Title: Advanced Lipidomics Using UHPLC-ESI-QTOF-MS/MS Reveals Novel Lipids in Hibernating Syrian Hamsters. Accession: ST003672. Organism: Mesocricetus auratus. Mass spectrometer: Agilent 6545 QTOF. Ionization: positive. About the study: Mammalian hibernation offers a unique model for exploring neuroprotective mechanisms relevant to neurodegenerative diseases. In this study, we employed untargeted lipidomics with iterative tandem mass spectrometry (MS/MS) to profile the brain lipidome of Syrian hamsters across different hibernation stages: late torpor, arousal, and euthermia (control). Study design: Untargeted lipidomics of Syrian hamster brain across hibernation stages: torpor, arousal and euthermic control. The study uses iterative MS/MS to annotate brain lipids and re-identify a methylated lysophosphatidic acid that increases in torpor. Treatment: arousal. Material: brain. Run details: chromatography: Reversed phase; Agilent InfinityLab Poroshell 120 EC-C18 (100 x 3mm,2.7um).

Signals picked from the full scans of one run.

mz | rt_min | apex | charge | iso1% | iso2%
772.622 | 12.26 | 2.4e3 | 1 | 50 | -
656.582 | 12.26 | 1.9e3 | - | - | -
608.608 | 12.26 | 1.5e3 | - | - | -
841.719 | 12.26 | 1.2e3 | - | - | -
594.595 | 12.26 | 1.1e3 | - | - | -
820.616 | 12.26 | 1.0e3 | - | - | -
629.502 | 12.26 | 6.9e2 | - | - | -
920.310 | 12.27 | 2.4e3 | 1 | 82 | 70
846.621 | 12.27 | 1.5e3 | - | - | -
607.612 | 12.27 | 1.3e3 | - | - | -
476.417 | 12.27 | 8.8e2 | - | - | -
325.227 | 12.27 | 7.4e2 | - | - | -
909.257 | 12.27 | 6.3e2 | - | - | -
128.126 | 12.29 | 1.6e3 | - | - | -
881.751 | 12.29 | 8.0e2 | - | - | -
597.573 | 12.29 | 6.6e2 | - | - | -
872.765 | 12.31 | 4.2e3 | 1 | 59 | -
157.170 | 12.31 | 2.3e3 | - | - | -
818.663 | 12.31 | 1.7e3 | 1 | 51 | -
902.731 | 12.31 | 1.5e3 | - | - | -
568.560 | 12.31 | 1.5e3 | 1 | 48 | -
724.657 | 12.31 | 1.5e3 | 1 | 64 | -
590.534 | 12.31 | 1.4e3 | - | - | -
928.747 | 12.31 | 1.3e3 | - | - | -
866.661 | 12.31 | 1.1e3 | - | - | -
892.675 | 12.31 | 1.1e3 | - | - | -
419.351 | 12.31 | 9.5e2 | - | - | -
699.606 | 12.31 | 5.8e2 | - | - | -
650.644 | 12.32 | 3.3e3 | - | - | -
682.680 | 12.32 | 2.6e3 | - | - | -
674.610 | 12.32 | 2.0e3 | - | - | -
672.626 | 12.32 | 1.6e3 | - | - | -
566.566 | 12.32 | 1.4e3 | - | - | -
695.537 | 12.32 | 1.2e3 | - | - | -
152.106 | 12.32 | 6.4e2 | - | - | -
558.439 | 12.32 | 6.1e2 | - | - | -
759.649 | 12.32 | 5.9e2 | - | - | -
809.697 | 12.34 | 2.0e3 | - | - | -
752.720 | 12.34 | 1.4e3 | - | - | -
684.626 | 12.34 | 1.4e3 | - | - | -
724.691 | 12.34 | 7.7e2 | - | - | -
798.683 | 12.34 | 7.6e2 | - | - | -
865.794 | 12.34 | 6.8e2 | - | - | -
737.640 | 12.34 | 6.1e2 | - | - | -
636.633 | 12.36 | 1.6e3 | - | - | -
690.633 | 12.36 | 1.0e3 | - | - | -
893.831 | 12.36 | 8.2e2 | - | - | -
895.767 | 12.36 | 6.5e2 | - | - | -
950.905 | 12.36 | 6.0e2 | - | - | -
682.597 | 12.36 | 5.7e2 | - | - | -
835.717 | 12.36 | 5.5e2 | - | - | -
838.735 | 12.37 | 2.0e3 | - | - | -
671.626 | 12.37 | 1.2e3 | - | - | -
991.937 | 12.37 | 1.0e3 | 1 | 88 | -
1473.974 | 12.37 | 1.0e3 | - | - | -
613.584 | 12.37 | 8.6e2 | - | - | -
892.832 | 12.37 | 8.2e2 | - | - | -
680.664 | 12.37 | 8.1e2 | - | - | -
749.639 | 12.37 | 7.8e2 | - | - | -
666.641 | 12.37 | 6.8e2 | - | - | -
683.596 | 12.37 | 6.7e2 | - | - | -
878.705 | 12.39 | 3.3e3 | 1 | 50 | -
812.654 | 12.39 | 3.0e3 | 1 | 61 | -
163.968 | 12.39 | 2.6e3 | - | - | -
817.713 | 12.39 | 2.5e3 | 1 | 61 | -
823.713 | 12.39 | 2.4e3 | - | - | -
808.618 | 12.39 | 2.0e3 | - | - | -
839.710 | 12.39 | 1.8e3 | 1 | 59 | -
834.631 | 12.39 | 1.2e3 | - | - | -
830.600 | 12.39 | 1.2e3 | - | - | -
655.598 | 12.39 | 9.9e2 | - | - | -
625.518 | 12.39 | 9.7e2 | - | - | -
619.527 | 12.39 | 8.7e2 | - | - | -
816.649 | 12.39 | 7.4e2 | - | - | -
262.981 | 12.39 | 6.5e2 | - | - | -
1036.356 | 12.41 | 2.2e3 | - | - | -
1035.356 | 12.41 | 1.7e3 | - | - | -
1038.354 | 12.41 | 1.2e3 | - | - | -
430.293 | 12.41 | 7.0e2 | - | - | -
444.310 | 12.41 | 6.9e2 | - | - | -
655.564 | 12.42 | 1.8e3 | - | - | -
671.538 | 12.42 | 1.8e3 | - | - | -
957.734 | 12.42 | 1.3e3 | 1 | 61 | -
825.722 | 12.42 | 1.1e3 | - | - | -
623.503 | 12.42 | 8.5e2 | - | - | -
795.714 | 12.42 | 6.2e2 | - | - | -
194.119 | 12.42 | 5.6e2 | - | - | -
853.746 | 12.44 | 1.5e3 | - | - | -
633.581 | 12.44 | 9.9e2 | - | - | -
607.571 | 12.44 | 9.6e2 | - | - | -
841.689 | 12.44 | 9.5e2 | 1 | 81 | -
811.714 | 12.44 | 9.4e2 | - | - | -
884.709 | 12.44 | 7.6e2 | - | - | -
670.621 | 12.44 | 6.8e2 | - | - | -
763.653 | 12.44 | 6.6e2 | - | - | -
665.618 | 12.44 | 6.4e2 | - | - | -
647.558 | 12.46 | 2.9e3 | 1 | 34 | -
673.573 | 12.46 | 2.4e3 | - | - | -
689.546 | 12.46 | 1.8e3 | - | - | -
663.532 | 12.46 | 1.7e3 | - | - | -
858.695 | 12.46 | 1.3e3 | - | - | -
621.628 | 12.46 | 1.1e3 | - | - | -
711.628 | 12.46 | 9.1e2 | - | - | -
854.732 | 12.46 | 8.5e2 | 1 | 80 | -
716.551 | 12.46 | 8.0e2 | - | - | -
694.637 | 12.46 | 7.5e2 | - | - | -
868.743 | 12.46 | 7.0e2 | - | - | -
184.980 | 12.46 | 5.8e2 | - | - | -
450.341 | 12.47 | 8.9e2 | - | - | -
642.598 | 12.47 | 6.7e2 | - | - | -
659.596 | 12.47 | 6.6e2 | - | - | -
841.724 | 12.47 | 6.6e2 | - | - | -
868.603 | 12.47 | 6.1e2 | - | - | -
801.662 | 12.47 | 5.5e2 | - | - | -
215.983 | 12.47 | 5.2e2 | - | - | -
971.751 | 12.49 | 8.2e2 | - | - | -
102.091 | 12.49 | 7.4e2 | - | - | -
1498.976 | 12.49 | 7.0e2 | - | - | -
868.774 | 12.49 | 6.8e2 | - | - | -
1475.989 | 12.49 | 6.4e2 | 1 | 119 | -
932.863 | 12.49 | 6.3e2 | - | - | -
693.650 | 12.49 | 6.0e2 | - | - | -
713.687 | 12.49 | 5.6e2 | - | - | -
790.587 | 12.49 | 5.6e2 | - | - | -
852.748 | 12.51 | 2.1e3 | - | - | -
650.644 | 12.51 | 2.0e3 | - | - | -
672.626 | 12.51 | 1.8e3 | - | - | -
657.581 | 12.51 | 1.4e3 | - | - | -
740.722 | 12.51 | 1.3e3 | - | - | -
881.720 | 12.51 | 8.6e2 | - | - | -
734.661 | 12.51 | 7.3e2 | - | - | -
580.576 | 12.51 | 7.2e2 | - | - | -
643.598 | 12.51 | 6.8e2 | - | - | -
689.524 | 12.51 | 6.3e2 | - | - | -
242.974 | 12.51 | 6.2e2 | - | - | -
660.612 | 12.51 | 5.9e2 | - | - | -
923.803 | 12.51 | 5.4e2 | - | - | -
725.641 | 12.52 | 3.0e3 | 1 | 50 | -
1109.375 | 12.52 | 1.9e3 | 1 | 95 | 79
684.614 | 12.52 | 1.8e3 | - | - | -
325.227 | 12.52 | 9.2e2 | - | - | -
1502.004 | 12.52 | 8.1e2 | - | - | -
1523.990 | 12.52 | 8.1e2 | - | - | -
771.646 | 12.52 | 6.9e2 | - | - | -
831.703 | 12.52 | 6.7e2 | - | - | -
809.732 | 12.52 | 6.4e2 | - | - | -
466.368 | 12.52 | 5.7e2 | - | - | -
937.739 | 12.54 | 2.1e3 | 1 | 74 | -
1069.349 | 12.54 | 1.2e3 | 1 | 105 | -
627.603 | 12.54 | 1.0e3 | - | - | -
110.084 | 12.54 | 1.0e3 | - | - | -
225.134 | 12.54 | 7.0e2 | - | - | -
172.096 | 12.54 | 6.8e2 | - | - | -
477.367 | 12.54 | 5.9e2 | - | - | -
805.701 | 12.54 | 5.7e2 | - | - | -
753.547 | 12.56 | 1.8e3 | - | - | -
119.089 | 12.56 | 1.3e3 | - | - | -
625.518 | 12.56 | 1.1e3 | - | - | -
702.659 | 12.56 | 1.1e3 | - | - | -
1473.974 | 12.56 | 9.4e2 | - | - | -
386.381 | 12.56 | 7.4e2 | - | - | -
765.708 | 12.56 | 6.2e2 | - | - | -
333.299 | 12.56 | 6.2e2 | - | - | -
707.665 | 12.56 | 5.3e2 | - | - | -
851.745 | 12.57 | 3.6e3 | - | - | -
856.709 | 12.57 | 1.5e3 | 1 | 52 | -
830.697 | 12.57 | 8.3e2 | - | - | -
751.656 | 12.57 | 6.7e2 | - | - | -
181.170 | 12.57 | 6.0e2 | - | - | -
613.476 | 12.57 | 5.8e2 | - | - | -
865.761 | 12.59 | 3.0e3 | - | - | -
985.767 | 12.59 | 1.3e3 | 1 | 57 | -
575.501 | 12.59 | 9.8e2 | - | - | -
920.862 | 12.59 | 9.7e2 | 1 | 81 | -
227.001 | 12.59 | 8.3e2 | - | - | -
318.279 | 12.59 | 6.8e2 | - | - | -
752.659 | 12.59 | 6.8e2 | - | - | -
635.644 | 12.59 | 6.7e2 | - | - | -
680.661 | 12.59 | 5.9e2 | - | - | -
601.518 | 12.61 | 8.2e2 | - | - | -
815.681 | 12.61 | 5.8e2 | - | - | -
898.731 | 12.61 | 5.8e2 | - | - | -
737.556 | 12.62 | 2.9e3 | 1 | 51 | 31
800.714 | 12.62 | 1.8e3 | 1 | 57 | -
777.671 | 12.62 | 7.1e2 | - | - | -
371.229 | 12.62 | 5.4e2 | - | - | -
710.712 | 12.64 | 2.5e3 | 1 | 45 | -
866.764 | 12.64 | 2.0e3 | 1 | 70 | -
872.710 | 12.64 | 1.9e3 | 1 | 62 | -
780.752 | 12.64 | 9.8e2 | - | - | -
336.311 | 12.64 | 7.3e2 | - | - | -
827.708 | 12.64 | 5.9e2 | - | - | -
754.738 | 12.66 | 1.9e3 | 1 | 56 | -
1183.393 | 12.66 | 1.8e3 | 1 | 118 | -
685.625 | 12.66 | 1.4e3 | - | - | -
696.687 | 12.66 | 1.4e3 | - | - | -
1143.368 | 12.66 | 1.1e3 | - | - | -
1142.367 | 12.66 | 8.9e2 | - | - | -
718.667 | 12.66 | 8.4e2 | - | - | -
1145.367 | 12.66 | 8.4e2 | - | - | -
839.745 | 12.66 | 8.3e2 | - | - | -
300.289 | 12.66 | 7.7e2 | - | - | -
392.990 | 12.66 | 6.4e2 | - | - | -
950.900 | 12.66 | 5.2e2 | - | - | -
647.559 | 12.66 | 5.2e2 | - | - | -
881.785 | 12.67 | 1.5e3 | - | - | -
803.686 | 12.67 | 6.5e2 | - | - | -
550.628 | 12.67 | 6.5e2 | - | - | -
642.601 | 12.67 | 5.2e2 | - | - | -
740.660 | 12.67 | 5.1e2 | - | - | -
814.679 | 12.69 | 7.9e2 | - | - | -
683.631 | 12.69 | 6.5e2 | - | - | -
698.630 | 12.69 | 6.1e2 | - | - | -
117.147 | 12.69 | 5.9e2 | - | - | -
699.659 | 12.71 | 1.2e3 | - | - | -
319.283 | 12.71 | 9.1e2 | - | - | -
658.634 | 12.71 | 8.3e2 | - | - | -
829.696 | 12.71 | 7.4e2 | - | - | -
323.042 | 12.71 | 7.2e2 | - | - | -
192.138 | 12.71 | 6.1e2 | - | - | -
833.647 | 12.71 | 5.3e2 | - | - | -
825.733 | 12.72 | 7.0e2 | - | - | -
365.105 | 12.72 | 6.8e2 | - | - | -
765.671 | 12.72 | 5.8e2 | - | - | -
240.154 | 12.72 | 4.9e2 | - | - | -
481.024 | 12.72 | 4.9e2 | - | - | -
879.775 | 12.74 | 3.4e3 | - | - | -
869.719 | 12.74 | 2.7e3 | 1 | 61 | -
172.115 | 12.74 | 1.2e3 | - | - | -
227.001 | 12.74 | 7.6e2 | - | - | -
840.730 | 12.74 | 7.6e2 | - | - | -
828.696 | 12.74 | 6.8e2 | - | - | -
895.735 | 12.74 | 6.6e2 | - | - | -
367.032 | 12.74 | 5.6e2 | - | - | -
498.399 | 12.74 | 5.5e2 | - | - | -
795.628 | 12.77 | 2.8e3 | 1 | 64 | -
1013.797 | 12.77 | 2.3e3 | 1 | 63 | -
817.611 | 12.77 | 2.2e3 | - | - | -
791.688 | 12.77 | 8.1e2 | - | - | -
697.651 | 12.77 | 6.9e2 | - | - | -
151.122 | 12.77 | 5.5e2 | - | - | -
880.779 | 12.79 | 2.3e3 | 1 | 54 | 28
1258.411 | 12.79 | 1.7e3 | 1 | 100 | 75
1257.411 | 12.79 | 1.2e3 | - | - | -
531.407 | 12.79 | 9.8e2 | - | - | -
739.658 | 12.79 | 8.9e2 | - | - | -
1218.385 | 12.79 | 7.8e2 | - | - | -
649.659 | 12.79 | 7.3e2 | - | - | -
221.117 | 12.79 | 5.8e2 | - | - | -
689.021 | 12.79 | 5.5e2 | - | - | -
703.537 | 12.79 | 5.4e2 | - | - | -
603.532 | 12.81 | 9.0e2 | - | - | -
871.728 | 12.81 | 5.6e2 | - | - | -
465.332 | 12.81 | 5.6e2 | - | - | -
168.149 | 12.81 | 5.1e2 | - | - | -
768.754 | 12.82 | 9.1e2 | - | - | -
740.716 | 12.82 | 7.9e2 | 1 | 73 | -
1478.007 | 12.82 | 7.5e2 | - | - | -
949.892 | 12.82 | 6.7e2 | - | - | -
762.692 | 12.82 | 6.5e2 | - | - | -
262.981 | 12.82 | 6.3e2 | - | - | -
320.294 | 12.82 | 5.7e2 | - | - | -
166.122 | 12.82 | 5.1e2 | - | - | -
753.671 | 12.84 | 2.9e3 | 1 | 50 | -
950.771 | 12.84 | 2.7e3 | - | - | -
712.645 | 12.84 | 1.5e3 | 1 | 55 | -
736.728 | 12.84 | 9.5e2 | 1 | 55 | -
610.606 | 12.84 | 8.4e2 | - | - | -
1078.819 | 12.84 | 6.6e2 | - | - | -
409.004 | 12.84 | 5.5e2 | - | - | -
893.792 | 12.86 | 1.7e3 | 1 | 68 | 46
789.620 | 12.86 | 7.8e2 | - | - | -
608.607 | 12.86 | 6.7e2 | - | - | -
788.613 | 12.86 | 6.5e2 | - | - | -
952.759 | 12.87 | 2.2e3 | - | - | -
738.661 | 12.87 | 8.1e2 | - | - | -
558.438 | 12.87 | 6.4e2 | - | - | -
779.689 | 12.89 | 1.4e3 | 1 | 64 | -
861.677 | 12.89 | 1.1e3 | 1 | 70 | -
461.286 | 12.89 | 7.9e2 | - | - | -
273.184 | 12.89 | 7.1e2 | - | - | -
323.042 | 12.89 | 5.9e2 | - | - | -
333.300 | 12.89 | 5.5e2 | - | - | -
136.112 | 12.89 | 5.4e2 | - | - | -
905.791 | 12.89 | 5.1e2 | - | - | -
1332.430 | 12.91 | 1.5e3 | 1 | 103 | 80
655.633 | 12.91 | 1.2e3 | - | - | -
843.711 | 12.91 | 1.1e3 | 1 | 40 | -
184.133 | 12.91 | 5.1e2 | - | - | -
522.953 | 12.91 | 5.0e2 | - | - | -
805.702 | 12.92 | 2.2e3 | 1 | 58 | -
842.708 | 12.92 | 1.2e3 | - | - | -
1331.430 | 12.92 | 1.1e3 | - | - | -
764.676 | 12.92 | 1.0e3 | 1 | 77 | -
863.637 | 12.92 | 9.1e2 | - | - | -
847.663 | 12.92 | 7.4e2 | - | - | -
361.223 | 12.92 | 5.9e2 | - | - | -
270.000 | 12.92 | 5.7e2 | - | - | -
181.169 | 12.92 | 5.6e2 | - | - | -
663.675 | 12.92 | 5.5e2 | - | - | -
467.181 | 12.92 | 4.9e2 | - | - | -
909.753 | 12.94 | 8.5e2 | 1 | 70 | -
162.112 | 12.94 | 7.1e2 | - | - | -
345.232 | 12.94 | 6.5e2 | - | - | -
144.102 | 12.94 | 5.6e2 | - | - | -
128.126 | 12.96 | 1.3e3 | - | - | -
449.395 | 12.96 | 1.0e3 | - | - | -
808.784 | 12.96 | 7.2e2 | - | - | -
909.801 | 12.96 | 7.2e2 | - | - | -
371.228 | 12.96 | 6.1e2 | - | - | -
1054.819 | 12.96 | 5.5e2 | - | - | -
217.104 | 12.96 | 5.3e2 | - | - | -
738.744 | 12.97 | 2.5e3 | 1 | 52 | -
962.910 | 12.97 | 1.5e3 | 1 | 69 | 40
790.692 | 12.97 | 9.6e2 | - | - | -
909.816 | 12.97 | 6.5e2 | - | - | -
297.986 | 12.97 | 6.2e2 | - | - | -
776.572 | 12.97 | 6.0e2 | - | - | -
822.763 | 12.97 | 5.8e2 | - | - | -
681.684 | 12.97 | 5.8e2 | - | - | -
224.213 | 12.97 | 5.2e2 | - | - | -
921.858 | 12.97 | 4.9e2 | - | - | -
525.016 | 12.97 | 4.8e2 | - | - | -
666.658 | 12.99 | 2.9e3 | - | - | -
782.769 | 12.99 | 2.0e3 | 1 | 58 | -
831.718 | 12.99 | 1.9e3 | 1 | 60 | -
724.719 | 12.99 | 1.5e3 | 1 | 45 | -
667.653 | 12.99 | 1.0e3 | - | - | -
746.698 | 12.99 | 8.7e2 | - | - | -
752.676 | 12.99 | 7.8e2 | - | - | -
270.967 | 12.99 | 5.5e2 | - | - | -
123.092 | 12.99 | 5.1e2 | - | - | -
1425.389 | 13.01 | 3.9e3 | 1 | 116 | 97
1424.389 | 13.01 | 2.7e3 | - | - | -
767.689 | 13.01 | 1.6e3 | - | - | -
465.388 | 13.01 | 9.3e2 | - | - | -
372.321 | 13.01 | 8.5e2 | - | - | -
413.266 | 13.01 | 7.4e2 | - | - | -
858.732 | 13.01 | 6.0e2 | - | - | -
727.660 | 13.01 | 5.2e2 | - | - | -
270.315 | 13.01 | 5.1e2 | - | - | -
101.107 | 13.02 | 2.4e3 | - | - | -
907.807 | 13.02 | 1.8e3 | 1 | 63 | -
876.860 | 13.02 | 1.3e3 | 1 | 55 | -
624.624 | 13.02 | 1.3e3 | 1 | 46 | -
856.723 | 13.02 | 1.2e3 | - | - | -
268.300 | 13.02 | 6.5e2 | - | - | -
320.295 | 13.02 | 5.5e2 | - | - | -
882.977 | 13.02 | 5.1e2 | - | - | -
680.676 | 13.04 | 1.8e3 | - | - | -
667.645 | 13.04 | 8.1e2 | - | - | -
923.768 | 13.04 | 7.2e2 | - | - | -
379.281 | 13.04 | 6.3e2 | - | - | -
415.275 | 13.04 | 5.6e2 | - | - | -
1406.451 | 13.06 | 1.2e3 | 1 | 120 | 89
1041.827 | 13.06 | 1.1e3 | 1 | 72 | -
823.747 | 13.06 | 6.2e2 | - | - | -
585.445 | 13.06 | 6.0e2 | - | - | -
682.653 | 13.06 | 5.9e2 | - | - | -
857.729 | 13.07 | 1.2e3 | - | - | -
154.141 | 13.07 | 6.4e2 | - | - | -
556.996 | 13.07 | 5.3e2 | - | - | -
689.523 | 13.07 | 5.3e2 | - | - | -
381.341 | 13.07 | 5.0e2 | - | - | -
877.653 | 13.09 | 9.4e2 | - | - | -
783.646 | 13.09 | 5.6e2 | - | - | -
819.718 | 13.10 | 2.7e3 | 1 | 50 | -
778.691 | 13.10 | 1.1e3 | - | - | -
679.670 | 13.12 | 2.8e3 | - | - | -
226.989 | 13.12 | 1.2e3 | - | - | -
427.388 | 13.12 | 6.6e2 | - | - | -
908.850 | 13.12 | 6.5e2 | - | - | -
804.707 | 13.12 | 6.3e2 | - | - | -
845.733 | 13.14 | 2.0e3 | 1 | 56 | -
166.159 | 13.14 | 9.2e2 | - | - | -
484.411 | 13.14 | 6.0e2 | - | - | -
177.013 | 13.14 | 5.7e2 | - | - | -
430.292 | 13.14 | 5.1e2 | - | - | -
1499.409 | 13.15 | 2.8e3 | 1 | 122 | 100
1498.406 | 13.15 | 1.8e3 | - | - | -
752.759 | 13.15 | 1.4e3 | 1 | 43 | -
327.002 | 13.15 | 1.1e3 | - | - | -
796.785 | 13.15 | 8.6e2 | - | - | -
370.387 | 13.15 | 8.1e2 | - | - | -
132.138 | 13.15 | 7.7e2 | - | - | -
493.420 | 13.15 | 7.4e2 | - | - | -
586.458 | 13.15 | 5.4e2 | - | - | -
162.113 | 13.15 | 5.3e2 | - | - | -
144.102 | 13.15 | 5.0e2 | - | - | -
681.652 | 13.17 | 8.7e2 | - | - | -
297.986 | 13.17 | 6.0e2 | - | - | -
371.229 | 13.17 | 5.4e2 | - | - | -
740.676 | 13.19 | 2.5e3 | 1 | 53 | -
371.162 | 13.19 | 1.7e3 | - | - | -
764.759 | 13.19 | 1.0e3 | - | - | -
745.630 | 13.19 | 8.5e2 | - | - | -
921.825 | 13.19 | 6.4e2 | - | - | -
824.756 | 13.19 | 4.8e2 | - | - | -
761.601 | 13.20 | 7.9e2 | - | - | -
1480.467 | 13.20 | 7.8e2 | 1 | 129 | -
